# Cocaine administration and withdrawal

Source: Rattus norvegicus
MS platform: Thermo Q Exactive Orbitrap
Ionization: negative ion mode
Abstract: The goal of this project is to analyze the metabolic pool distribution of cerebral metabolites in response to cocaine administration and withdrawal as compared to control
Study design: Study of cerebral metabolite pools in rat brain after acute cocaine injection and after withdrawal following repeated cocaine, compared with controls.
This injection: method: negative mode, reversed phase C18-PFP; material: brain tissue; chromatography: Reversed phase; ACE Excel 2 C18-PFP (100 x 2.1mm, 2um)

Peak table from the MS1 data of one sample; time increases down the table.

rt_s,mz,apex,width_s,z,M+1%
347,314.3,8.5e3,4,-,-
347,680.9,8.4e3,5,-,-
347,383.5,6.9e3,3,-,-
347,326.4,6.8e3,2,-,-
347,239.2,6.7e3,5,-,-
347,830.6,1.7e4,3,-,-
347,927.5,1.4e4,5,-,-
347,501.5,1.3e4,7,-,-
347,931.0,1.3e4,3,-,-
347,817.9,1.2e4,5,-,-
347,941.4,1.1e4,6,-,-
347,723.2,7.9e3,3,-,-
347,825.7,7.2e3,3,-,-
347,948.3,7.1e3,3,-,-
347,749.6,6.4e3,7,-,-
347,729.7,2.1e4,4,-,-
347,911.4,1.8e4,2,-,-
347,627.5,1.2e4,6,-,-
347,701.9,7.7e3,4,-,-
347,504.6,6.2e3,4,-,-
347,250.4,6.0e3,6,-,-
348,956.2,3.0e4,3,-,-
348,643.7,7.2e3,6,-,-
348,805.8,7.1e3,4,-,-
348,806.6,6.1e3,3,-,-
348,892.2,1.8e4,6,-,-
348,945.1,1.8e4,5,-,-
348,925.5,1.6e4,5,-,-
348,868.1,1.2e4,7,-,-
348,923.2,1.1e4,2,-,-
348,921.3,1.1e4,9,-,-
348,960.9,1.0e4,10,-,-
348,907.4,9.6e3,12,-,-
348,619.0,8.7e3,1,-,-
348,999.6,8.6e3,2,-,-
348,935.6,8.5e3,4,-,-
348,327.4,8.4e3,6,-,-
348,839.7,8.1e3,6,-,-
348,746.6,6.6e3,5,-,-
348,457.5,6.0e3,7,-,-
